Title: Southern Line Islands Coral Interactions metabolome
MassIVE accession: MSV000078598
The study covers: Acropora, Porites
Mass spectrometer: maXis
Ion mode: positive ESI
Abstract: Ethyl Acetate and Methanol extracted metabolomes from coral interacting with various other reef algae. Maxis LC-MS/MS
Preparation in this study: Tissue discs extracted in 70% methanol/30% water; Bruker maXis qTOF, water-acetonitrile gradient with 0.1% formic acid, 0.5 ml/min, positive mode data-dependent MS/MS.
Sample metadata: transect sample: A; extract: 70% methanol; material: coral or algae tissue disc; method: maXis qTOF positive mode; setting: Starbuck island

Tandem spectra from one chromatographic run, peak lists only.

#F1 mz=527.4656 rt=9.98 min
Tall (over 50%) | 193.0837 325.0459 459.4113 460.4306 524.5865 525.2925 525.3312 525.8607
Medium (15 to 50%) | 137.0552 149.1332 178.0949 268.2985 269.2905 273.0367 282.3096 302.1430 328.2006 333.1010 373.2076 409.9323 427.3162 461.1173 469.4030 471.3015 471.3808 481.3410 524.4935 525.3668

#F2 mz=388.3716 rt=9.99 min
Tall (over 50%) | 94.0568 138.0660 149.0186 178.0312 182.1203 186.0901 197.0728 233.1120 235.1647 239.1401 254.2660 256.1133 273.1353 279.3412 283.1564 287.1492 299.1682 317.2119 318.1997 330.1542 331.1458 332.1499 332.1971 333.2436 334.1989 371.1763 372.2201 386.2741

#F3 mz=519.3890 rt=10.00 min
Tall (over 50%) | 407.2498 516.4392 517.3528 517.3893
Medium (15 to 50%) | 107.0863 137.1352 155.1282 156.0418 165.0492 165.1617 179.1008 193.0869 205.1252 209.0754 242.1138 253.1443 262.1244 278.1488 282.1431 312.2355 369.1782 408.2371 500.4358 509.2996 515.4448 516.3560 517.3167 517.4583

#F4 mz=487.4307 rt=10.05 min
Tall (over 50%) | 305.1709 485.3829
Medium (15 to 50%) | 137.0598 140.9552 149.0846 152.0789 193.0781 195.0979 201.1140 208.1435 217.1873 233.1241 235.1280 246.0874 247.0156 311.2965 335.2476 359.2538 389.2214 413.3527 417.3685 429.2480 431.3288 445.1912 473.1449 484.5244 485.2656 485.3229

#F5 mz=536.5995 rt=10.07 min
Tall (over 50%) | 282.3127 492.5515 493.5543
Medium (15 to 50%) | 123.1160 158.9601 170.0777 237.2537 254.2900 255.2887 268.2979 270.3134 284.2863 286.3047 291.2818 325.1594 423.2808 438.4384 462.3913 477.3706 495.2700 520.5640 521.5766 533.4974 534.3787 534.4027 534.4102 534.4862 534.5571

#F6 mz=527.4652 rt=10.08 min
Tall (over 50%) | 153.0499 525.3520 525.4229 525.6090
Medium (15 to 50%) | 109.1181 111.0833 161.0560 164.0835 189.0119 193.0834 197.0698 204.1795 251.1366 265.1483 291.1154 320.3653 340.3613 348.1830 405.4870 432.3914 457.3594 461.2982 461.4263 513.4129 524.3197 524.5836 524.8348 525.8523

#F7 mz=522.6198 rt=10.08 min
Tall (over 50%) | 137.1343 270.3135 480.5080 481.2480 520.3959
Medium (15 to 50%) | 123.1170 149.1039 184.8809 254.2888 268.2982 275.2080 280.2198 282.3328 296.1083 296.1597 298.1187 337.2108 349.2274 365.7165 385.2612 457.1718 461.4288 464.5209 485.8224 519.3491 519.3966 519.5510 520.5861

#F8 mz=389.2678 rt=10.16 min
Tall (over 50%) | 123.0734 176.1458 184.8898 202.0019 236.1400 249.2298 251.1187 287.1939 299.1931 316.1270 329.2408 331.1948 331.2555 332.2778 333.1818 387.1989 387.2313
Medium (15 to 50%) | 98.0696 135.1191 139.0809 207.1402 233.0853 277.1375 305.1787 307.1952 319.1742 332.1472 386.4043

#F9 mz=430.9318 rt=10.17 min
Tall (over 50%) | 158.9635
Medium (15 to 50%) | 121.1009 159.9650 163.0712 163.1119 175.0594 177.0983 187.1050 224.9891 226.9540 234.0895 264.1719 293.1717 295.1309 311.2943 317.1712 319.1889 321.1904 359.1971 361.2776 370.2007 429.2618 429.2937 429.3349
Short (up to 15%) | 137.0581 240.9636 277.1080 367.2235

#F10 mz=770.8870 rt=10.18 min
Tall (over 50%) | 226.9506 362.9300
Medium (15 to 50%) | 291.1136 363.9333 403.3278 430.9262 480.5472 498.9070 643.6329 769.3356
Short (up to 15%) | 106.9527 158.9646 243.9444 258.8995 267.1272 289.2115 291.2326 325.1657 333.2731 389.2663 417.2280 481.5225 482.5184 495.5643 502.8664 559.9134 563.9568 767.5728

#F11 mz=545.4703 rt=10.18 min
Tall (over 50%) | 543.4335 543.4692
Medium (15 to 50%) | 153.0581 177.1195 205.0775 205.1231 233.1251 261.1076 319.2280 400.7736 417.3744 432.2778 447.3822 448.2372 452.2848 457.4507 485.3645 489.3316 502.4924 503.5013 542.4171 542.4940 542.5687 542.8951 543.1271 543.5703 543.8664 543.9116

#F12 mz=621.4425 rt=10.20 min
Tall (over 50%) | 226.9494 619.4434
Medium (15 to 50%) | 70.0190 117.0907 133.9805 150.1240 155.0732 179.1761 180.1032 193.0863 216.9203 217.0786 279.1281 350.1991 352.8037 371.2394 389.2761 427.2994 461.3051 551.3765 552.4052 557.3515 561.4250 574.3815 585.7954 618.5140 619.3896 619.5303

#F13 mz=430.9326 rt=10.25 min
Tall (over 50%) | 158.9622 429.3276
Medium (15 to 50%) | 46.9416 90.9750 90.9920 161.0971 161.1324 174.1045 179.0583 193.0882 226.9489 261.1442 275.1200 281.1379 295.1102 311.3044 317.1825 321.2364 335.2085 345.2825 363.2139 365.2271 370.1734 372.2327 375.2618 393.3683 429.1915 429.2922

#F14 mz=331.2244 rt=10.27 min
Tall (over 50%) | 128.9493 161.0569 182.9977 191.1038 191.1836 200.8581 209.1218 215.1252 241.2727 250.1674 273.1628 276.1546 276.1811 286.1092 329.2103
Medium (15 to 50%) | 265.3216 313.1442 315.8762

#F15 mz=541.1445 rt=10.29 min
Tall (over 50%) | 538.5928
Medium (15 to 50%) | 151.1480 254.2864 282.3080 286.2973 300.0508 483.3486 492.5488 502.4990 537.5847 539.5943
Short (up to 15%) | 152.0327 226.9484 233.0700 235.1317 241.2661 278.1455 288.1221 300.0853 343.0226 445.2721 453.7921 473.2499 493.5661 498.3454 522.3910 539.3135 539.4393

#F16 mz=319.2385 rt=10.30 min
Tall (over 50%) | 134.0961 171.1026 173.0529 175.0301 184.8924 192.1753 207.1373 220.0956 245.1335 248.1468 259.1265 261.1521 273.1853 274.2457 275.1462 302.1888 304.1503 317.1487 317.1797
Medium (15 to 50%) | 217.1086 219.2165 277.1175 317.1634

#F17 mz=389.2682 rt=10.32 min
Tall (over 50%) | 149.1355 212.1394 225.0806 235.1300 255.0535 289.8400 317.1990 332.1097 373.4111 387.2332
Medium (15 to 50%) | 85.0525 91.1247 159.1170 178.9857 223.1259 224.1320 233.1088 275.1751 285.1357 290.0569 303.2336 331.1933 333.1189 333.1934 348.3615 350.8102 371.2067 387.2834

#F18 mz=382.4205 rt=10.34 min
Tall (over 50%) | 158.1525
Medium (15 to 50%) | 114.0035 140.1423 249.1126
Short (up to 15%) | 107.0818 125.1372 140.1174 148.1163 149.1282 153.1213 154.1624 165.0563 172.1633 181.0472 195.0549 203.0009 219.1715 221.0229 233.8447 245.1264 275.1255 290.1484 294.3232 295.2664 312.3224 316.2284 354.1545 380.2575

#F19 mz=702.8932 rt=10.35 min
Tall (over 50%) | 226.9515
Medium (15 to 50%) | 294.9404 362.9231 430.9176 494.5679
Short (up to 15%) | 208.2093 226.0879 271.1486 277.1828 295.1125 298.9166 321.1531 367.8855 373.2380 403.3536 412.2483 443.0725 495.5718 529.4641 563.1583 571.4603 579.4632 641.6214 667.4216 699.5560 699.9617 700.4251 700.5200

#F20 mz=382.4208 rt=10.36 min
Tall (over 50%) | 158.1530
Short (up to 15%) | 59.0476 99.8690 110.0932 124.1239 126.1243 130.0765 140.1477 141.0920 147.0837 154.0782 159.1218 159.1558 164.0757 172.1659 173.1727 181.0819 225.0743 245.1325 251.1175 253.1401 275.1636 287.1386 294.3111 295.1362 320.0836 365.1873 379.0782

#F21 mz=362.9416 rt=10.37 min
Tall (over 50%) | 158.9611 361.2678
Medium (15 to 50%) | 226.9500 361.1989 361.2362
Short (up to 15%) | 48.9883 90.9764 113.0914 137.0736 156.9475 158.9336 163.0762 177.0920 193.0805 207.1307 221.0760 234.1794 237.1146 273.1447 277.1362 286.1075 293.1256 293.1836 301.1400 303.2333 305.2220 333.1548 361.3521

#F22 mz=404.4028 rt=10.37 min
Tall (over 50%) | 95.0864 109.0952 122.0988 154.0017 158.9612 179.1027 180.1350 193.0864 235.1230 247.1341 255.1995 265.1676 269.1332 279.1211 294.1830 306.1307 314.2210 317.2129 319.1371 332.2182 334.2274 335.1542 336.2499 345.1669 345.2069 359.2930 363.2387 386.2421

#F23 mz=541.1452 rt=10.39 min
Tall (over 50%) | 538.5881 539.5955
Medium (15 to 50%) | 111.0788 112.0648 123.0858 135.0234 149.0424 151.1495 158.9649 163.1461 167.0573 167.1078 263.1161 281.0471 282.3163 283.0448 283.3210 485.3166 492.5533 497.2852 498.2782 499.4580 520.5714 530.4522 537.5743 539.2797 539.3341
Short (up to 15%) | 239.0868

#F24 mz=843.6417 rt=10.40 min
Tall (over 50%) | 494.5622
Medium (15 to 50%) | 215.1277 226.9528 228.9566 310.1641 431.9240 466.5450 495.5666 647.4531 783.5768 841.7050
Short (up to 15%) | 242.9244 273.3053 289.1143 294.9362 295.1458 319.1115 323.1588 352.1208 361.2431 434.6694 459.0235 460.4147 531.3464 559.4351 571.3403 753.4006 841.6405

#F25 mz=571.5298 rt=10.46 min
Tall (over 50%) | 251.1670 473.4229 569.4337 569.4866
Medium (15 to 50%) | 171.0631 177.1638 193.0754 221.1593 223.1732 226.9520 228.9559 244.1305 273.1584 300.9057 311.2157 315.0124 321.2069 324.2139 339.1620 345.1631 443.4291 461.2840 474.4446 523.5822 533.3141 535.2489 568.3403 568.8756

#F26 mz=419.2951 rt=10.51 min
Tall (over 50%) | 417.3020 417.3506
Medium (15 to 50%) | 107.0885 112.0530 131.0666 136.1113 137.0953 178.9865 181.0749 193.0789 207.1405 218.1249 247.2012 249.1515 255.0992 262.2086 281.2082 287.1605 320.3490 331.2630 333.2693 348.2628 351.1846 359.2158 361.2028 361.2709 404.2274 412.3271

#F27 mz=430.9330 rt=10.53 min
Tall (over 50%) | 158.9615 226.9507 429.3036
Medium (15 to 50%) | 95.0904 111.0813 123.0827 137.0621 164.1525 203.1372 220.1097 224.1022 231.1014 237.1282 246.1560 263.1720 283.1529 317.1814 329.1964 330.2083 331.2326 346.2991 371.3086 373.2261 375.2800 388.2206 429.2148 429.2882 429.3198

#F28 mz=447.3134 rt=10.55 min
Tall (over 50%) | 107.9648 122.0963 151.0809 158.9618 195.1098 226.9535 235.1316 358.2365 385.2209 385.3107 445.2791 445.3340
Medium (15 to 50%) | 119.0844 123.0349 153.0715 175.0421 176.0257 188.9785 219.1401 221.1077 265.1831 287.1918 309.1287 361.2036 362.8548 376.2343 429.2090 430.3148

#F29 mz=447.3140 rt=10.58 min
Tall (over 50%) | 107.9666 178.9868 221.1209 445.2203 445.2667 445.3567
Medium (15 to 50%) | 149.0482 165.0898 175.1087 179.0258 194.0834 203.1090 205.1308 224.0964 247.1221 263.1270 271.1404 273.1683 290.2877 301.2201 303.2755 307.1526 341.2032 359.2982 376.2051 378.2850 403.1940 403.2938

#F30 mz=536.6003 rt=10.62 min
Tall (over 50%) | 191.0671 254.2825 282.3251 284.2943 337.1670 445.6865 493.3489 495.2651 498.3038 520.5923 533.3317 533.4072 533.4838 534.3719 534.5727 534.6245
Medium (15 to 50%) | 111.0435 158.9634 169.0463 169.0928 233.1057 241.0953 286.2963 313.1990 464.5253 478.5630 496.2976 534.3204

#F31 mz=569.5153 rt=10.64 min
Tall (over 50%) | 158.9644 226.9500
Medium (15 to 50%) | 105.0770 464.5208 501.3956 501.4584 502.4596 509.3713 511.5585 567.3347 567.4735
Short (up to 15%) | 177.0921 193.8199 226.9910 244.9271 282.3130 283.3270 295.1092 338.3632 419.3163 431.2500 432.2549 457.4060 485.4629 534.8730 549.3126 550.6102 566.5851

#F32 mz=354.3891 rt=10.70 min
Tall (over 50%) | 96.0788 104.1100 135.1139 140.9620 141.0660 154.1566 158.9698 163.1084 175.1426 178.0361 213.1347 220.9518 258.1619 284.2979 297.1982 312.3152 321.1671 336.3563 337.3565 338.3445 341.8646
Medium (15 to 50%) | 103.0708 111.1021 265.1352 275.1616 280.3062 288.1884 290.1617

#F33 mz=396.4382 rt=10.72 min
Tall (over 50%) | 126.1301 172.1700
Medium (15 to 50%) | 107.9736 123.0333 123.0510 130.1586 135.1119 151.1404 154.1575 158.1515 165.0898 178.9877 180.0473 181.0824 187.8674 190.9738 193.0865 203.1090 211.1378 232.1013 282.1928 296.1225 301.1511 323.2114 331.2185 378.2271 379.2148 394.2069

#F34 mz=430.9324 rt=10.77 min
Tall (over 50%) | 158.9624
Medium (15 to 50%) | 90.9726 103.0223 137.0595 151.1106 219.1712 226.9773 263.1295 263.1618 283.0820 303.2192 320.1904 333.2055 373.2103 373.2623 374.2495 375.3221 385.6788 387.2518 429.1681 429.2457 429.2798 429.3336
Short (up to 15%) | 151.1424 161.0128 277.1692 358.2071 416.2637

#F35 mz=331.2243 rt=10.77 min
Tall (over 50%) | 109.1013
Medium (15 to 50%) | 121.0584 121.9668 123.0440 123.1125 137.1154 202.0518 210.1406 212.2318 213.0939 215.9858 238.1587 240.2670 259.1861 271.1089 273.1742 276.1561 301.1433 314.1714 329.1379
Short (up to 15%) | 179.1505 206.0606 287.2227

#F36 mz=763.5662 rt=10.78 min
Tall (over 50%) | 158.9656 226.9492 494.5585 761.5178
Medium (15 to 50%) | 109.1263 215.1252 219.2125 276.2057 288.9152 309.0908 321.1762 341.1729 349.1601 362.9208 379.2175 405.1699 420.8803 463.2600 489.4020 495.5704 496.5984 506.3057 546.3582 556.9747 575.4257 705.5272 759.5736 761.5931

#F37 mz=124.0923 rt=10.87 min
Tall (over 50%) | 106.0639 107.0729
Medium (15 to 50%) | 107.0963 121.0909 122.0923

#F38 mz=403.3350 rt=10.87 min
Tall (over 50%) | 95.0904 127.1110 132.0728 137.0481 154.8825 166.1219 168.0412 193.0813 220.1245 233.1089 239.1554 245.1441 291.1224 303.1609 313.1974 315.1748 319.1696 331.2072 331.2616 340.1303 344.2577 345.1556 346.1992 347.1627 347.2517 359.1125 387.2878 401.2695

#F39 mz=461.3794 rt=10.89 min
Tall (over 50%) | 108.0833 443.3488 459.3409
Medium (15 to 50%) | 94.0781 139.0783 164.1399 174.2250 186.0821 235.0470 249.1005 250.1791 268.2661 271.0278 275.1326 289.1767 292.2309 319.2126 325.0784 349.1523 361.2615 371.2337 403.2824 415.3461 417.2935 443.2989 444.3646 459.2800 459.4793

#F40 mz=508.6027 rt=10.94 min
Tall (over 50%) | 492.5453 505.3343 506.3332 506.5666
Medium (15 to 50%) | 121.1026 123.0377 134.8436 205.1172 227.1249 238.2552 255.2871 256.2610 256.3027 257.2679 261.1638 267.1099 282.3147 288.2127 319.1841 400.1785 420.3586 433.3237 464.5173 491.2253 500.7822 506.2554 506.3824 506.4510

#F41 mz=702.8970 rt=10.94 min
Tall (over 50%) | 226.9504 362.9266
Medium (15 to 50%) | 158.9641 227.9550 294.9378 363.9266 699.5170 699.5851 700.4751 700.5630
Short (up to 15%) | 168.1393 195.0968 237.1100 261.1805 307.1945 308.1616 317.1888 346.1809 359.2560 405.2351 420.3056 434.4473 489.4403 494.5688 631.6086 633.1802 699.6303 700.5978

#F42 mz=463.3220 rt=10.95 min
Tall (over 50%) | 461.2676
Medium (15 to 50%) | 111.0814 111.9831 118.9678 120.8880 179.0738 193.0799 199.0954 207.0628 221.1167 237.1253 242.2812 268.2073 277.1898 288.2296 317.1356 333.2682 345.2372 359.1881 362.0759 390.2353 404.3547 405.2832 429.3553 460.3356 460.3826 461.3206 461.3544

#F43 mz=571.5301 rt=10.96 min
Tall (over 50%) | 371.1728 568.4596 569.4865
Medium (15 to 50%) | 111.0040 123.0402 235.1255 254.2828 257.0735 269.2420 283.3412 291.2012 318.2217 319.1597 361.2362 433.4944 441.2533 463.3046 465.5181 483.4272 509.2321 510.4995 515.3589 551.0229 554.5419 569.2956 569.3101 569.3276 569.3836

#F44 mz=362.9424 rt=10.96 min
Tall (over 50%) | 158.9621 361.2357 361.2711
Medium (15 to 50%) | 347.1784
Short (up to 15%) | 123.0426 155.1059 159.9687 176.9894 181.0841 193.0481 205.0884 215.1510 226.9512 235.1438 242.8452 245.1179 263.0887 274.9316 275.1891 289.2148 303.2414 305.1408 321.2004 343.1515 343.2031 347.2266 360.7484 361.1762

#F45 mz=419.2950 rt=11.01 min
Tall (over 50%) | 153.0495 417.2102 417.2841
Medium (15 to 50%) | 93.0996 118.0465 123.0801 134.0976 189.1757 206.1176 207.1305 209.1116 223.0867 235.1395 237.1980 273.1048 293.1271 296.1316 303.2190 321.1702 333.1870 357.2957 359.1302 365.1982 391.1190 402.4138 403.1808 417.1652 417.3578

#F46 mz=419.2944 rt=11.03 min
Tall (over 50%) | 417.2327 417.2501
Medium (15 to 50%) | 44.9703 111.0352 112.0526 127.0460 150.0680 184.0945 206.0926 226.9629 251.1779 277.1755 293.1383 303.1091 329.2146 331.2654 333.2463 334.1735 349.1461 350.1844 359.2483 359.2597 361.2005 377.1863 400.3297 403.2814 417.2596 417.3689

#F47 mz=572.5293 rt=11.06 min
Tall (over 50%) | 122.0992 123.1199 175.1275 333.2396 569.4404 569.4889 570.4824 570.5732 570.8585
Medium (15 to 50%) | 101.0244 158.9542 183.0949 193.0840 221.0621 251.1720 263.1145 273.1457 289.1804 301.1446 303.0854 371.1780 373.2275 403.2708 434.2613 465.5227 501.4290 529.2870 570.6141

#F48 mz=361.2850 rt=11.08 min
Tall (over 50%) | 158.9662 277.1935 315.1967 359.2604
Medium (15 to 50%) | 90.9768 125.0975 146.0938 159.1174 163.0683 178.1245 179.1433 187.1482 195.0555 203.0895 258.0957 261.1360 271.1527 292.1666 297.3332 303.1696 305.1576 317.1844 333.2106 340.3624 344.2104 345.1638 346.1963 359.2100

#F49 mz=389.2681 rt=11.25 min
Tall (over 50%) | 387.2074 387.2428
Medium (15 to 50%) | 105.9558 125.0834 131.0838 155.1049 180.1053 189.0826 192.0692 233.0759 235.0966 235.1424 245.1850 251.1170 255.1100 279.1206 287.1414 291.1553 301.1221 301.1567 330.2614 331.1373 331.1832 331.2496 353.1354 362.1653 371.0905 374.1989

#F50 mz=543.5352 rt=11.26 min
Tall (over 50%) | 123.0350 123.0770 133.0812 195.0627 195.1099 204.1391 221.1200 226.9560 235.1309 239.1299 243.0144 277.1422 283.1586 287.1447 306.1510 345.2077 391.2212 409.3063 457.4472 483.3846 487.3138 489.3036 501.2390 540.8860 541.3382 541.4301 541.4925 541.8144

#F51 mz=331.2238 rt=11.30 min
Tall (over 50%) | 109.0637 109.0990 117.0666 139.1127 153.0862 162.0876 183.0742 207.1329 225.8537 235.1269 265.1020 271.1607 273.1472 275.1179 275.1641 289.1243 299.1461 301.8476 303.1908 305.9697 325.0192 329.1836
